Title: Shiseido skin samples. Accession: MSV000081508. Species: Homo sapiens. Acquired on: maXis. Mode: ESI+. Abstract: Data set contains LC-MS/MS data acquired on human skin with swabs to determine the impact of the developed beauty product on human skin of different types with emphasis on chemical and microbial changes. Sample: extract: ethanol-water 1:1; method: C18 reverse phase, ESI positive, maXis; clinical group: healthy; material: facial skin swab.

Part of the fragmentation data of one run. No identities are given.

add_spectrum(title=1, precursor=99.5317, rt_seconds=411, mz=[79.0181,88.0233,97.0289], RelativeIntensity=[1.00,0.90,0.75])

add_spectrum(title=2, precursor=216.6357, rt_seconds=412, mz=[187.1582,205.1145,206.1267,198.9602,175.1599,215.0843,196.1275], RelativeIntensity=[1.00,0.91,0.76,0.71,0.58,0.42,0.09])

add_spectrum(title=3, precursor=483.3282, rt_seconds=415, mz=[483.3354,470.0945,283.1724,362.2670,281.0939,446.1408,359.1766,454.2003,221.0299,428.8452,275.8849,467.3190,178.1145,439.2321], RelativeIntensity=[1.00,0.21,0.15,0.14,0.14,0.13,0.13,0.12,0.12,0.12,0.12,0.12,0.11,0.11])

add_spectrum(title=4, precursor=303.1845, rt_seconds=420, mz=[268.1647,286.1746,213.8921,257.1535,301.1614,285.1691,148.8625], RelativeIntensity=[1.00,0.78,0.75,0.67,0.41,0.12,0.11])

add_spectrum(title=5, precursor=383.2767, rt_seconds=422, mz=[383.2770,283.1611,230.9264,137.1310,217.1529,122.0615,354.2436,381.2701,294.9088,239.1816,319.1526,367.2696,365.3118,253.2822], RelativeIntensity=[1.00,0.10,0.10,0.09,0.09,0.09,0.08,0.08,0.08,0.07,0.07,0.06,0.06,0.06])

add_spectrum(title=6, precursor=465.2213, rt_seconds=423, mz=[465.2259,403.2735,271.1924,289.2018,385.2628,269.1723,315.2210,297.2183,359.2511,287.1884,173.0736,240.1165,254.2077,325.2175], RelativeIntensity=[1.00,0.31,0.29,0.26,0.18,0.16,0.13,0.12,0.12,0.11,0.11,0.10,0.10,0.10])

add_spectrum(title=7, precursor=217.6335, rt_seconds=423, mz=[206.1267,167.0201,174.9716,83.0471,149.0119,123.0799,110.1017,130.9971,207.1268,215.1323,206.1882,206.9614], RelativeIntensity=[1.00,0.54,0.45,0.40,0.39,0.39,0.34,0.31,0.30,0.21,0.08,0.06])

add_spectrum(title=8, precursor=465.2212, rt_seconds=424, mz=[465.2194,403.2767,359.2423,271.1957,385.2617,289.2160,269.1763,177.1114,292.8993,446.8552,333.2407,428.8464,421.3447,295.0318], RelativeIntensity=[1.00,0.38,0.34,0.22,0.13,0.11,0.11,0.09,0.09,0.09,0.08,0.08,0.08,0.08])

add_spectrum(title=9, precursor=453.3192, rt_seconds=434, mz=[453.3169,273.1760,409.1856,240.1491,356.6938,133.0741,239.1501,218.0946,387.3131,337.1422,383.8526,409.4561,281.1060,223.0515], RelativeIntensity=[1.00,0.11,0.04,0.04,0.03,0.03,0.03,0.03,0.03,0.02,0.02,0.02,0.02,0.02])

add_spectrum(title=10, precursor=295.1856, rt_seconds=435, mz=[295.1846,176.0681,263.0785,283.2631,237.0659,154.0555,175.0275,273.1685,175.0614,181.0434,264.0823,267.0004,177.0744,189.0516], RelativeIntensity=[1.00,0.24,0.19,0.18,0.07,0.06,0.04,0.04,0.04,0.04,0.04,0.04,0.03,0.03])

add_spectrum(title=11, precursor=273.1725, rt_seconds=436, mz=[273.1736,154.0556,251.1564,219.0526,132.0406,175.0286,263.0863,155.0590,156.0563,188.0291,237.0726,240.0938,264.0961,159.0319], RelativeIntensity=[1.00,0.69,0.16,0.11,0.11,0.10,0.09,0.05,0.05,0.05,0.05,0.05,0.05,0.04])

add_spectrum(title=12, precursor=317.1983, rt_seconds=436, mz=[317.1965,283.2638,198.0841,189.0780,307.1065,263.0776,145.0527,219.0558,163.0245,233.0752,176.0696,205.0858,269.2376,190.0593], RelativeIntensity=[1.00,0.21,0.19,0.15,0.13,0.11,0.09,0.08,0.07,0.07,0.05,0.05,0.05,0.05])

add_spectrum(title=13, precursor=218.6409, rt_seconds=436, mz=[217.1062,167.0240,149.0133,134.9944,131.0017,139.1177,152.9560,217.0787,139.1495,200.9267,169.0274,137.1290], RelativeIntensity=[1.00,0.91,0.85,0.55,0.52,0.37,0.32,0.31,0.28,0.24,0.21,0.18])

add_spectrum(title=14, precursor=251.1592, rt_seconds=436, mz=[251.1606,132.0454,237.0645,219.0538,141.0495,193.0368,238.1655,216.9160,240.9347,232.9438,187.9117,175.0208,133.0644,145.0165], RelativeIntensity=[1.00,0.63,0.62,0.43,0.41,0.32,0.30,0.26,0.26,0.25,0.21,0.18,0.17,0.17])

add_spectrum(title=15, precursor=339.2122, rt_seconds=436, mz=[339.2099,283.2629,220.0964,307.1092,211.0960,189.0478,337.2090,295.1133,333.1156,206.8828,281.0923,145.0213,198.0845,295.1905], RelativeIntensity=[1.00,0.28,0.24,0.13,0.12,0.12,0.10,0.10,0.09,0.09,0.08,0.08,0.08,0.06])

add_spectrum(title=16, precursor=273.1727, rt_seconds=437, mz=[154.0570,273.1714,263.0816,251.1586,237.0654,219.0490,132.0425,251.2097,145.0231,260.1672,175.0249,95.0868,218.0459,163.0256], RelativeIntensity=[1.00,0.88,0.15,0.15,0.13,0.11,0.08,0.05,0.04,0.04,0.04,0.04,0.03,0.03])

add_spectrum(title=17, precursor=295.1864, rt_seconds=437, mz=[295.1858,176.0689,283.2614,263.0771,284.2619,219.0540,145.0533,189.0492,175.0627,251.0753,152.0596,177.0708,289.1490,123.0313], RelativeIntensity=[1.00,0.25,0.16,0.09,0.06,0.04,0.04,0.04,0.03,0.03,0.03,0.03,0.03,0.03])

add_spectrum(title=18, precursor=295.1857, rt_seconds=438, mz=[295.1847,176.0717,263.0830,281.0940,219.0514,283.2679,237.0589,154.0561,193.0414,265.2512,109.0978,238.8758,167.0723,272.9192], RelativeIntensity=[1.00,0.58,0.20,0.16,0.14,0.11,0.10,0.09,0.09,0.07,0.06,0.05,0.05,0.05])

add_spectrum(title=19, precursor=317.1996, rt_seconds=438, mz=[317.2011,198.0834,283.2601,307.1046,219.0522,274.1385,308.1098,167.0584,132.0458,107.0897,175.0338,189.0519,315.1772,207.0520], RelativeIntensity=[1.00,0.21,0.12,0.11,0.07,0.06,0.05,0.05,0.05,0.05,0.04,0.04,0.04,0.04])

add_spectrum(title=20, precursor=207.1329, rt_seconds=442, mz=[167.0257,131.0035,149.0096,171.0344,95.0849,153.1275,135.1121,150.0139], RelativeIntensity=[1.00,0.92,0.55,0.47,0.42,0.36,0.34,0.33])

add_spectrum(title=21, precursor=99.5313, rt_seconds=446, mz=[99.5329,79.0215,81.5193,90.5247,97.5292,88.0214], RelativeIntensity=[1.00,0.31,0.30,0.26,0.23,0.19])

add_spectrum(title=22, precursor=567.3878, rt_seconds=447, mz=[567.3876,311.2957,133.0856,565.8237,460.0902,233.0701,542.9593,562.3435,453.5329,549.4696,392.1800,530.8644,565.3756,283.2567], RelativeIntensity=[1.00,0.07,0.06,0.06,0.05,0.05,0.05,0.05,0.05,0.04,0.04,0.04,0.04,0.04])

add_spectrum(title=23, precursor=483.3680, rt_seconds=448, mz=[483.3630,247.8706,475.8223,325.2155,137.1289,288.1593,309.2827,343.2354,393.2534,480.4199,360.8312,235.9005,481.2776,481.3621], RelativeIntensity=[1.00,0.04,0.03,0.03,0.03,0.03,0.03,0.03,0.03,0.03,0.02,0.02,0.02,0.02])

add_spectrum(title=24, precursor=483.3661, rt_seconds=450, mz=[483.3648,280.9351,481.3582,348.0291,205.0865,257.1458,283.1707,218.1603,327.2246,381.8374,329.1984,187.1118,471.8214,307.2238], RelativeIntensity=[1.00,0.09,0.07,0.06,0.06,0.06,0.05,0.05,0.05,0.05,0.04,0.04,0.04,0.04])

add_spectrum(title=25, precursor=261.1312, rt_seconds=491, mz=[261.1338,237.8948,219.0972,221.0302,243.9254,132.0013], RelativeIntensity=[1.00,0.07,0.06,0.06,0.05,0.03])

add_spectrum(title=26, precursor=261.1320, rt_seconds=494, mz=[261.1298,132.0988,220.1335,161.1205,258.1817,258.7972,79.9696,149.8517], RelativeIntensity=[1.00,0.16,0.08,0.07,0.05,0.03,0.02,0.02])

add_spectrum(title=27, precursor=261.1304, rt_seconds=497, mz=[261.1286,233.9074,238.9249,202.9030,185.1013], RelativeIntensity=[1.00,0.06,0.06,0.05,0.05])

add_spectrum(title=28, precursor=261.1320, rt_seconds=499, mz=[261.1312,206.1237,173.9002,176.0865,219.1443], RelativeIntensity=[1.00,0.11,0.07,0.04,0.03])

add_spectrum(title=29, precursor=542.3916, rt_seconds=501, mz=[173.1532,231.1963,173.1185,101.0977,425.3141,192.1598,427.3187,371.2473,385.1029,429.2871,330.1833,161.1326,255.2381,133.0544], RelativeIntensity=[1.00,0.60,0.56,0.54,0.44,0.42,0.42,0.38,0.36,0.33,0.32,0.31,0.31,0.30])

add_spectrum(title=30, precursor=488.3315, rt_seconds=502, mz=[488.3343,486.3242,83.0878,326.8489,308.9004,354.9136,473.3184,485.3790,476.6957,482.0428,440.7625,423.2311,257.8974,486.3735], RelativeIntensity=[1.00,0.18,0.13,0.11,0.10,0.09,0.08,0.07,0.07,0.07,0.06,0.06,0.05,0.03])

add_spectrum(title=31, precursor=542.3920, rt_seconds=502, mz=[231.1934,115.1087,117.0939,81.0312,233.1808,175.1339,476.9610,428.7634,369.2572,464.8004,157.1236,486.3386,347.2817,523.5389], RelativeIntensity=[1.00,0.89,0.89,0.79,0.63,0.58,0.49,0.46,0.40,0.38,0.37,0.35,0.34,0.33])

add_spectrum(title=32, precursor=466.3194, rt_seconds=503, mz=[466.3199,427.2979,129.0511,444.7518,433.1923,382.8024,420.8018,156.9828,116.0327,223.1340,371.7682], RelativeIntensity=[1.00,0.20,0.17,0.17,0.14,0.12,0.12,0.05,0.05,0.05,0.05])

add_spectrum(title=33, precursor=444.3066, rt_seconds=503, mz=[444.3035,441.8012,80.0219,410.8037,378.2957,362.7628,330.8527,437.2435,441.3224,341.1191], RelativeIntensity=[1.00,0.34,0.27,0.22,0.18,0.17,0.15,0.10,0.09,0.06])

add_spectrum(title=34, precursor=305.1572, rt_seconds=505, mz=[305.1548,208.9148,91.0559,185.8800], RelativeIntensity=[1.00,0.08,0.07,0.04])

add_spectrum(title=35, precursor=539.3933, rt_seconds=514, mz=[539.3931,285.2025,440.8131,163.1475,527.9913,492.7858,441.2904,271.2233,537.5839,506.7146,537.5336,399.2999,402.8040,494.7888], RelativeIntensity=[1.00,0.07,0.06,0.06,0.06,0.05,0.04,0.04,0.04,0.03,0.03,0.03,0.03,0.01])

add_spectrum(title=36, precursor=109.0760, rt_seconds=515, mz=[109.0761], RelativeIntensity=[1.00])

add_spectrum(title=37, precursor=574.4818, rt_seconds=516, mz=[574.4792,571.4188,380.8280,240.8880,538.0134,153.1023,461.8076,557.3571,570.0204,422.8177,190.0182,536.9878,571.5762,572.4290], RelativeIntensity=[1.00,0.25,0.13,0.12,0.12,0.11,0.10,0.10,0.09,0.09,0.09,0.09,0.08,0.08])

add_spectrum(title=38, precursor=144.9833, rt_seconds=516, mz=[121.9655,144.9798,86.0367,121.9347], RelativeIntensity=[1.00,0.69,0.18,0.16])

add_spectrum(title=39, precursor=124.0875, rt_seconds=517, mz=[124.0876,83.0627], RelativeIntensity=[1.00,0.03])

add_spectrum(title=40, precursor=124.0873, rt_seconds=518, mz=[124.0868,107.0601], RelativeIntensity=[1.00,0.02])

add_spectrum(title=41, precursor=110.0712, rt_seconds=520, mz=[110.0736], RelativeIntensity=[1.00])

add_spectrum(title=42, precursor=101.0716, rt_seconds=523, mz=[101.0715,82.9401], RelativeIntensity=[1.00,0.26])

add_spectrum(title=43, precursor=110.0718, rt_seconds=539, mz=[110.0711,109.0796,109.9798,109.1459], RelativeIntensity=[1.00,0.31,0.18,0.03])

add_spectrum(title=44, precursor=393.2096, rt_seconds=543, mz=[226.9563,176.9735,364.8524,391.6514,212.8233,256.7862,333.0004], RelativeIntensity=[1.00,0.95,0.79,0.39,0.30,0.30,0.30])

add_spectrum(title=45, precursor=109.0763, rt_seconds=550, mz=[109.0760,83.5303], RelativeIntensity=[1.00,0.05])

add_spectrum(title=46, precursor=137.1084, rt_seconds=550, mz=[137.1066,136.0751,137.0824,136.0191], RelativeIntensity=[1.00,0.34,0.28,0.21])

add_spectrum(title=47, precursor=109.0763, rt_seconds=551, mz=[109.0753,99.5154], RelativeIntensity=[1.00,0.13])

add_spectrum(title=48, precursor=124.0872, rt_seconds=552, mz=[124.0873,105.9552], RelativeIntensity=[1.00,0.01])

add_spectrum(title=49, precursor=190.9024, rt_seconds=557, mz=[128.9492,155.8870], RelativeIntensity=[1.00,0.28])

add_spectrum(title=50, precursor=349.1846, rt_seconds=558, mz=[349.1845,193.1157], RelativeIntensity=[1.00,0.16])

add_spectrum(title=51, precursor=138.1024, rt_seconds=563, mz=[138.1019,121.0423], RelativeIntensity=[1.00,0.23])

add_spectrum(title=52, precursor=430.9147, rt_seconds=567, mz=[226.9549,429.2497,429.3055,363.0791,322.8782,319.0383,203.0727,323.8568,158.9614,428.2291,90.9769,410.9755,386.8876,228.2128], RelativeIntensity=[1.00,0.31,0.25,0.18,0.17,0.14,0.13,0.12,0.12,0.12,0.11,0.07,0.06,0.06])

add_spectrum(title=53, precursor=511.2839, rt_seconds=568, mz=[142.9383,511.2813,160.9474,470.3893,144.9351,178.9557,306.9014,298.9886,421.1113,322.8628,477.2908,309.1330,236.2243,338.8499], RelativeIntensity=[1.00,0.32,0.09,0.08,0.06,0.05,0.05,0.04,0.04,0.04,0.04,0.04,0.04,0.04])

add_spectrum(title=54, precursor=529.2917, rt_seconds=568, mz=[511.2803,142.9378,527.3994,90.9797,526.4126,158.9634,362.9182,521.2146,482.7491,243.2150,512.2938,206.0906,438.8064,513.2754], RelativeIntensity=[1.00,0.94,0.59,0.22,0.21,0.20,0.17,0.16,0.15,0.15,0.15,0.14,0.13,0.12])

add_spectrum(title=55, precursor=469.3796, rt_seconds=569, mz=[469.3804,287.1793,422.7915,264.0706,302.8391,289.1771,344.8200,87.9018], RelativeIntensity=[1.00,0.20,0.12,0.10,0.07,0.07,0.05,0.02])

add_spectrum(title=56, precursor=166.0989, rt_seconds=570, mz=[166.0999,124.0871,139.1132,80.9442,148.0831,119.8739], RelativeIntensity=[1.00,0.30,0.23,0.15,0.15,0.03])

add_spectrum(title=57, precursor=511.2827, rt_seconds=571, mz=[142.9381,511.2903,469.3776,144.9338,396.3537,160.9498,173.1568,467.9648,509.2541,470.3967,142.9636], RelativeIntensity=[1.00,0.35,0.17,0.11,0.08,0.08,0.05,0.05,0.05,0.04,0.04])

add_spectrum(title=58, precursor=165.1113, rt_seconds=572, mz=[83.0683,123.0906,134.9656,124.0775,118.9699,111.9895,151.1105], RelativeIntensity=[1.00,0.83,0.73,0.70,0.66,0.18,0.18])

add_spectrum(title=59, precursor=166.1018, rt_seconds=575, mz=[166.1047,124.0868,141.9738], RelativeIntensity=[1.00,0.34,0.06])

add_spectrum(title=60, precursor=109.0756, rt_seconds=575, mz=[109.0759,90.1156], RelativeIntensity=[1.00,0.06])
